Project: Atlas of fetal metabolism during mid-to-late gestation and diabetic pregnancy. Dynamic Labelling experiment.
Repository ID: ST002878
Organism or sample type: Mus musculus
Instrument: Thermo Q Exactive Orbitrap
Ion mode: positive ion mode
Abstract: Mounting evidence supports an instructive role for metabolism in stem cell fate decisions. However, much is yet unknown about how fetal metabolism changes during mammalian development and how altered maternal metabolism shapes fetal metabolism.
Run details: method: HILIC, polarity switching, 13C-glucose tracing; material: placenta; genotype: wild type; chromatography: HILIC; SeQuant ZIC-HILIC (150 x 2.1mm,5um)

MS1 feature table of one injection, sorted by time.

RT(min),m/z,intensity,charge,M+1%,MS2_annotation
9.88,427.0942,2.9e5,1,14,
9.88,283.0183,2.3e5,1,16,
9.88,261.0365,1.3e5,-,-,
9.94,203.1501,1.2e6,1,8,
10.00,277.1025,4.5e5,1,19,.gamma.-Glutamyl-L-glutamic Acid; C10H16N2O7 [M+H]+
10.00,276.1549,1.2e5,-,-,
10.05,112.0872,2.6e5,1,6,
10.17,192.0500,1.3e5,-,-,
10.17,95.0608,1.2e5,-,-,C5H7N2+
10.22,104.0709,1.9e5,-,-,C4H10NO2+
10.22,261.0365,1.2e5,-,-,
10.28,118.0864,1.4e6,1,5,
10.28,709.9332,3.2e5,1,5,
10.28,710.0763,2.6e5,-,-,
10.28,709.7900,2.3e5,-,-,
10.28,710.2196,1.9e5,-,-,
10.28,132.0767,1.8e5,-,-,
10.28,621.4428,1.3e5,-,-,
10.28,621.3176,1.2e5,-,-,
10.39,160.0755,2.1e5,-,-,
10.51,79.0217,1.1e6,-,-,
10.51,711.1251,2.8e5,-,-,
10.51,212.0865,1.7e5,-,-,
10.51,212.0844,1.5e5,-,-,
10.51,239.1385,1.4e5,1,11,C12H19N2O3+
10.56,212.0948,2.0e7,1,8,C7H18NO4S+
10.56,613.1584,7.5e6,1,25,
10.56,307.0827,2.1e6,2,26,
10.56,171.1126,8.3e5,1,10,C8H15N2O2+
10.56,635.1400,7.6e5,1,26,
10.56,160.0755,4.9e5,1,11,
10.56,276.1952,2.5e5,1,19,C17H26NO2+
10.56,194.0844,1.9e5,-,-,
10.56,308.0810,1.4e5,-,-,
10.62,189.1595,2.9e6,1,9,C9H21N2O2+
10.62,484.9749,1.6e5,1,13,
10.67,234.0766,7.9e5,1,7,C7H17NNaO4S+
10.67,250.0504,2.1e5,1,7,
10.78,191.1388,4.1e5,1,8,
10.84,215.0158,9.0e5,1,23,
10.89,116.0707,8.0e5,1,7,
10.89,133.0971,6.6e5,1,8,
10.89,115.0867,2.1e5,1,8,
10.94,444.0304,2.2e5,1,13,
10.94,606.0830,1.7e5,1,27,
11.00,79.0217,9.9e5,-,-,
11.05,189.1344,2.3e5,1,7,
11.22,161.1283,2.7e6,1,8,N-Methyllysine; C7H16N2O2 [M+H]+
11.27,79.0217,9.5e5,-,-,
11.27,130.0862,4.1e5,1,7,C6H12NO2+
11.32,116.0707,1.2e5,-,-,
11.38,137.0708,1.3e6,1,7,C7H9N2O+
11.49,251.1596,2.4e6,1,23,C10H23N2O5+
11.49,257.1796,9.3e5,1,5,
11.49,233.1492,3.1e5,1,22,
11.49,254.1696,2.0e5,1,25,
11.55,113.1156,1.7e5,-,-,
11.66,171.1126,4.7e5,-,-,C8H15N2O2+
11.83,112.1123,2.1e6,-,-,C7H14N+
11.83,246.1807,1.4e6,1,11,C11H24N3O3+
11.83,84.0813,4.6e5,1,10,C5H10N+
11.83,325.1598,2.0e5,1,11,
11.88,79.0217,1.1e6,-,-,
11.93,147.1126,1.1e7,1,7,
11.93,130.0862,6.4e6,1,7,C6H12NO2+
11.93,169.0945,9.2e5,1,6,
11.93,84.0813,7.7e5,1,6,C5H10N+
11.93,358.1998,6.8e5,1,14,
11.93,191.0764,5.4e5,1,6,
11.93,129.1023,3.0e5,1,6,
12.36,175.1188,1.8e7,1,8,Arginine; C6H14N4O2 [M+H]+
12.36,176.1163,2.5e5,1,16,
12.36,158.0923,2.5e5,1,7,C6H12N3O2+
12.36,116.0708,1.8e5,1,5,
12.36,197.1007,1.6e5,1,7,
12.36,130.0974,1.3e5,1,6,
12.36,386.2059,1.3e5,1,13,
12.47,128.9535,1.3e5,-,-,
12.52,162.1124,5.1e5,1,7,C7H16NO3+
12.52,132.0767,2.1e5,-,-,
12.58,147.1126,2.6e5,-,-,
12.63,344.0580,6.2e5,1,15,C11H15NNaO10+
12.63,171.1126,4.3e5,-,-,C8H15N2O2+
12.63,322.0761,4.3e5,1,17,C11H16NO10+
12.68,189.1343,3.7e6,1,8,Homoarginine; C7H16N4O2 [M+H]+
12.79,132.0767,2.2e5,-,-,
13.06,79.0217,1.1e6,-,-,
13.67,79.0218,1.1e6,-,-,
14.29,79.0218,1.3e6,-,-,
14.40,79.0217,1.2e6,-,-,
14.85,72.0814,1.4e5,-,-,
15.40,168.9458,2.6e5,-,-,
15.50,79.0217,1.2e6,-,-,
15.50,552.8095,1.9e5,1,6,
15.56,128.9535,1.1e7,1,1,
15.56,234.9174,1.3e6,1,3,
15.56,274.9097,1.0e6,1,2,
15.56,168.9458,6.3e5,-,-,
15.56,340.8813,5.1e5,1,3,
15.56,380.8737,3.0e5,1,4,
15.56,446.8455,3.0e5,1,5,
15.56,486.8378,1.5e5,1,7,
15.73,79.0217,1.1e6,-,-,
15.73,290.8835,1.4e5,-,-,
15.79,144.9273,7.7e5,-,-,
15.79,250.8912,1.6e5,-,-,
15.97,94.9299,1.7e6,-,-,
15.97,160.9012,1.0e6,1,1,
15.97,298.8128,1.6e5,1,4,
16.02,176.8751,4.0e6,1,1,
16.02,250.0504,1.3e6,1,7,
16.02,96.9280,2.8e5,-,-,
16.02,314.7866,2.6e5,-,-,
16.02,243.9802,2.2e5,1,5,
16.02,232.8413,1.7e5,-,-,
16.25,282.8389,1.2e5,-,-,
16.36,144.9273,6.4e5,1,1,
16.36,250.8912,1.3e5,-,-,
16.47,79.0217,1.2e6,-,-,
16.58,234.9173,2.0e5,1,3,
16.58,274.9096,1.6e5,1,3,
16.64,128.9535,9.6e5,1,1,
17.21,79.0217,1.1e6,-,-,
17.38,171.1126,2.7e5,-,-,C8H15N2O2+
17.72,79.0217,1.2e6,-,-,
18.99,79.0217,1.2e6,-,-,
19.04,188.1755,3.4e5,1,11,
19.98,79.0217,1.3e6,-,-,
20.20,171.1126,3.4e5,-,-,C8H15N2O2+
20.64,143.0394,1.5e5,1,5,
20.81,234.0766,8.9e5,1,7,
20.91,79.0217,1.5e6,-,-,
21.35,171.1126,3.6e5,-,-,C8H15N2O2+
21.40,213.0981,6.5e5,-,-,
21.79,212.0948,8.8e6,-,-,C7H18NO4S+
21.84,214.0905,4.1e5,1,7,
22.34,79.0217,1.6e6,-,-,
23.00,316.1876,2.1e5,-,-,
23.00,383.2168,2.0e5,1,21,
23.00,365.2063,1.8e5,1,20,
23.00,405.1987,1.4e5,1,22,
23.00,353.2063,1.3e5,1,17,
23.05,276.1953,4.0e6,1,19,C17H26NO2+
23.05,172.1330,7.6e5,1,10,C9H18NO2+
23.05,228.1955,7.1e5,1,14,C13H26NO2+
23.05,149.0232,6.8e5,1,8,
23.05,109.1015,4.0e5,1,8,C8H13+
23.05,290.2683,3.3e5,-,-,
23.05,155.1065,3.2e5,1,7,
23.05,234.1848,2.9e5,1,14,
23.05,220.1329,2.6e5,1,13,
23.05,161.0960,2.0e5,-,-,
23.05,173.1171,1.5e5,1,9,
23.05,205.0858,1.5e5,1,13,
23.10,279.0928,2.1e6,1,19,
23.10,113.1156,3.6e5,-,-,
23.16,338.3409,1.6e6,1,23,
23.16,171.1126,4.9e5,-,-,C8H15N2O2+
23.16,114.0915,1.9e5,-,-,
23.16,256.2630,1.6e5,-,-,
23.32,663.4522,2.9e5,1,46,
23.32,202.1799,1.8e5,1,11,
23.32,95.0608,1.7e5,-,-,C5H7N2+
23.32,680.4788,1.4e5,1,48,
23.37,171.1126,4.8e5,-,-,C8H15N2O2+
23.37,144.9820,2.1e5,1,5,
23.48,79.0217,1.0e6,-,-,
23.48,113.1157,2.1e5,-,-,
23.92,369.0225,1.8e5,1,20,
24.53,79.0217,1.1e6,-,-,
25.20,171.1126,5.0e5,-,-,C8H15N2O2+
25.58,79.0217,1.1e6,-,-,
25.58,171.1126,5.3e5,-,-,C8H15N2O2+
25.58,114.0914,1.9e5,-,-,
27.19,79.0217,9.7e5,-,-,
27.29,79.0218,1.0e6,-,-,
27.74,130.1590,1.9e6,-,-,C8H20N+
